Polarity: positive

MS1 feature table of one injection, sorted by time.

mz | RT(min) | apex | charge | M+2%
144.985 | 15.47 | 6.1e1 | - | -
526.507 | 15.47 | 4.5e1 | - | -
546.470 | 15.47 | 3.4e1 | - | -
101.016 | 15.47 | 3.1e1 | - | -
614.529 | 15.47 | 2.5e1 | - | -
114.022 | 15.47 | 1.9e1 | - | -
646.581 | 15.48 | 3.8e1 | - | -
664.629 | 15.48 | 3.3e1 | - | -
579.520 | 15.48 | 2.9e1 | - | -
670.591 | 15.48 | 1.8e1 | - | -
561.469 | 15.49 | 3.0e1 | - | -
241.883 | 15.49 | 2.2e1 | - | -
630.556 | 15.50 | 4.2e1 | - | -
617.540 | 15.50 | 2.2e1 | - | -
580.543 | 15.51 | 5.7e1 | - | -
548.480 | 15.51 | 5.1e1 | - | -
648.586 | 15.51 | 4.9e1 | - | -
638.613 | 15.51 | 3.7e1 | - | -
542.518 | 15.51 | 2.4e1 | - | -
611.585 | 15.51 | 2.3e1 | - | -
509.449 | 15.51 | 1.9e1 | - | -
714.642 | 15.51 | 1.7e1 | - | -
545.443 | 15.51 | 1.5e1 | - | -
334.301 | 15.52 | 4.9e1 | - | -
165.991 | 15.52 | 3.4e1 | - | -
656.565 | 15.52 | 2.2e1 | - | -
470.450 | 15.52 | 2.1e1 | - | -
569.549 | 15.52 | 2.0e1 | - | -
521.453 | 15.52 | 1.9e1 | - | -
163.992 | 15.52 | 1.6e1 | - | -
136.025 | 15.52 | 1.4e1 | - | -
504.420 | 15.52 | 1.3e1 | - | -
578.519 | 15.53 | 6.3e1 | - | -
606.562 | 15.53 | 6.1e1 | - | -
644.567 | 15.53 | 2.7e1 | - | -
690.640 | 15.53 | 2.3e1 | - | -
684.570 | 15.53 | 2.0e1 | - | -
156.996 | 15.53 | 1.5e1 | - | -
620.571 | 15.53 | 6.4e1 | - | -
576.513 | 15.53 | 6.4e1 | - | -
538.503 | 15.53 | 6.2e1 | - | -
562.493 | 15.53 | 6.2e1 | - | -
142.987 | 15.53 | 3.5e1 | - | -
666.636 | 15.53 | 3.0e1 | - | -
549.488 | 15.53 | 2.8e1 | - | -
506.437 | 15.53 | 2.7e1 | - | -
642.548 | 15.53 | 2.7e1 | - | -
518.434 | 15.53 | 2.5e1 | - | -
622.578 | 15.54 | 4.6e1 | - | -
496.459 | 15.54 | 3.4e1 | - | -
245.877 | 15.54 | 3.0e1 | - | -
514.490 | 15.54 | 2.0e1 | - | -
686.609 | 15.54 | 2.0e1 | - | -
679.649 | 15.54 | 1.6e1 | - | -
207.016 | 15.54 | 1.3e1 | - | -
566.528 | 15.55 | 5.8e1 | - | -
662.611 | 15.55 | 4.7e1 | - | -
496.452 | 15.55 | 4.3e1 | - | -
648.601 | 15.55 | 3.8e1 | - | -
567.526 | 15.55 | 3.7e1 | - | -
553.506 | 15.55 | 3.7e1 | - | -
583.549 | 15.55 | 2.5e1 | - | -
561.483 | 15.55 | 2.4e1 | - | -
102.136 | 15.55 | 1.5e1 | - | -
963.528 | 15.55 | 1.5e1 | - | -
658.591 | 15.56 | 2.7e1 | - | -
550.500 | 15.57 | 7.5e1 | - | -
602.522 | 15.57 | 5.0e1 | - | -
586.488 | 15.57 | 3.3e1 | - | -
541.515 | 15.57 | 3.0e1 | - | -
637.607 | 15.57 | 2.5e1 | - | -
700.619 | 15.57 | 2.1e1 | - | -
137.968 | 15.57 | 1.4e1 | - | -
536.480 | 15.58 | 6.8e1 | 1 | -
674.613 | 15.58 | 4.3e1 | - | -
556.536 | 15.58 | 2.7e1 | - | -
494.431 | 15.58 | 2.3e1 | - | -
694.649 | 15.58 | 2.2e1 | - | -
665.617 | 15.58 | 2.2e1 | - | -
103.963 | 15.58 | 1.9e1 | - | -
494.786 | 15.58 | 1.5e1 | - | -
783.487 | 15.58 | 1.3e1 | - | -
582.549 | 15.58 | 5.0e1 | - | -
676.623 | 15.58 | 3.4e1 | - | -
317.195 | 15.58 | 2.7e1 | - | -
595.553 | 15.58 | 2.7e1 | - | -
584.566 | 15.58 | 2.4e1 | - | -
626.619 | 15.58 | 1.9e1 | - | -
680.656 | 15.58 | 1.8e1 | - | -
510.469 | 15.59 | 4.9e1 | - | -
650.616 | 15.59 | 4.4e1 | - | -
526.508 | 15.59 | 4.1e1 | - | -
549.478 | 15.59 | 3.2e1 | - | -
435.265 | 15.59 | 2.9e1 | - | -
113.969 | 15.59 | 2.8e1 | - | -
689.629 | 15.59 | 1.9e1 | - | -
611.596 | 15.59 | 1.7e1 | - | -
182.190 | 15.59 | 1.4e1 | - | -
728.643 | 15.59 | 1.4e1 | - | -
338.327 | 15.60 | 5.5e1 | - | -
186.980 | 15.60 | 5.2e1 | - | -
649.360 | 15.60 | 4.3e1 | - | -
406.305 | 15.60 | 3.8e1 | - | -
142.992 | 15.60 | 3.7e1 | - | -
607.546 | 15.60 | 2.3e1 | - | -
631.351 | 15.60 | 1.9e1 | - | -
673.370 | 15.60 | 1.8e1 | - | -
316.188 | 15.60 | 1.8e1 | - | -
715.170 | 15.60 | 1.6e1 | - | -
606.554 | 15.61 | 6.1e1 | - | -
574.491 | 15.61 | 4.4e1 | - | -
546.461 | 15.61 | 3.4e1 | - | -
181.123 | 15.61 | 2.9e1 | - | -
583.561 | 15.61 | 2.9e1 | - | -
632.373 | 15.61 | 2.4e1 | - | -
484.444 | 15.61 | 2.4e1 | - | -
478.408 | 15.61 | 1.6e1 | - | -
620.578 | 15.62 | 5.0e1 | - | -
551.500 | 15.62 | 4.1e1 | - | -
508.454 | 15.62 | 4.0e1 | - | -
223.988 | 15.62 | 3.9e1 | - | -
381.226 | 15.62 | 2.2e1 | - | -
698.596 | 15.62 | 1.9e1 | - | -
647.393 | 15.62 | 1.8e1 | - | -
505.209 | 15.62 | 1.7e1 | - | -
548.478 | 15.63 | 5.8e1 | - | -
614.515 | 15.63 | 3.9e1 | - | -
145.956 | 15.63 | 3.6e1 | - | -
563.497 | 15.63 | 3.5e1 | - | -
241.876 | 15.63 | 1.9e1 | - | -
608.570 | 15.64 | 6.8e1 | - | -
182.965 | 15.64 | 6.2e1 | - | -
144.987 | 15.64 | 5.6e1 | - | -
588.507 | 15.64 | 5.2e1 | - | -
582.560 | 15.64 | 5.0e1 | - | -
596.579 | 15.64 | 4.5e1 | - | -
581.538 | 15.64 | 3.5e1 | - | -
494.440 | 15.64 | 2.9e1 | - | -
597.556 | 15.64 | 2.6e1 | - | -
927.157 | 15.64 | 2.2e1 | - | -
511.480 | 15.64 | 2.2e1 | - | -
688.605 | 15.64 | 2.1e1 | - | -
604.545 | 15.65 | 5.7e1 | - | -
646.577 | 15.65 | 5.0e1 | - | -
565.506 | 15.65 | 4.3e1 | - | -
523.475 | 15.65 | 2.6e1 | - | -
158.965 | 15.65 | 2.4e1 | - | -
633.572 | 15.65 | 2.4e1 | - | -
783.493 | 15.65 | 1.5e1 | - | -
562.499 | 15.66 | 6.4e1 | - | -
548.487 | 15.66 | 5.0e1 | - | -
573.369 | 15.66 | 3.0e1 | - | -
102.134 | 15.66 | 1.6e1 | - | -
483.442 | 15.66 | 1.5e1 | - | -
338.331 | 15.67 | 5.8e1 | - | -
616.544 | 15.67 | 5.0e1 | - | -
223.983 | 15.67 | 4.9e1 | - | -
698.614 | 15.67 | 2.5e1 | - | -
521.448 | 15.67 | 2.0e1 | - | -
114.017 | 15.67 | 2.0e1 | - | -
673.590 | 15.67 | 2.0e1 | - | -
645.554 | 15.67 | 2.0e1 | - | -
620.568 | 15.68 | 6.4e1 | - | -
536.488 | 15.68 | 6.2e1 | - | -
406.310 | 15.68 | 4.9e1 | - | -
553.514 | 15.68 | 4.9e1 | - | -
650.611 | 15.68 | 4.5e1 | - | -
644.563 | 15.68 | 4.4e1 | - | -
581.546 | 15.68 | 3.6e1 | - | -
693.644 | 15.68 | 2.0e1 | - | -
339.326 | 15.68 | 1.7e1 | - | -
618.547 | 15.69 | 5.1e1 | - | -
932.551 | 15.69 | 4.7e1 | 1 | -
523.465 | 15.69 | 2.7e1 | - | -
716.657 | 15.69 | 2.2e1 | - | -
540.514 | 15.69 | 6.0e1 | - | -
618.556 | 15.69 | 5.2e1 | - | -
223.990 | 15.69 | 3.5e1 | - | -
470.455 | 15.69 | 1.9e1 | - | -
100.965 | 15.69 | 1.8e1 | - | -
241.882 | 15.69 | 1.4e1 | - | -
585.460 | 15.69 | 1.2e1 | - | -
554.525 | 15.70 | 7.4e1 | - | -
510.474 | 15.70 | 5.2e1 | - | -
638.606 | 15.70 | 4.2e1 | - | -
579.526 | 15.70 | 3.9e1 | - | -
496.452 | 15.70 | 3.9e1 | - | -
145.951 | 15.70 | 3.6e1 | - | -
512.489 | 15.70 | 3.2e1 | - | -
782.520 | 15.70 | 2.8e1 | - | -
575.506 | 15.70 | 2.5e1 | - | -
101.014 | 15.70 | 2.4e1 | - | -
622.587 | 15.71 | 5.8e1 | - | -
635.580 | 15.71 | 3.6e1 | - | -
529.341 | 15.71 | 3.1e1 | - | -
115.973 | 15.71 | 2.7e1 | - | -
629.535 | 15.71 | 2.7e1 | - | -
101.514 | 15.71 | 2.4e1 | - | -
718.650 | 15.71 | 2.0e1 | - | -
644.578 | 15.72 | 4.0e1 | - | -
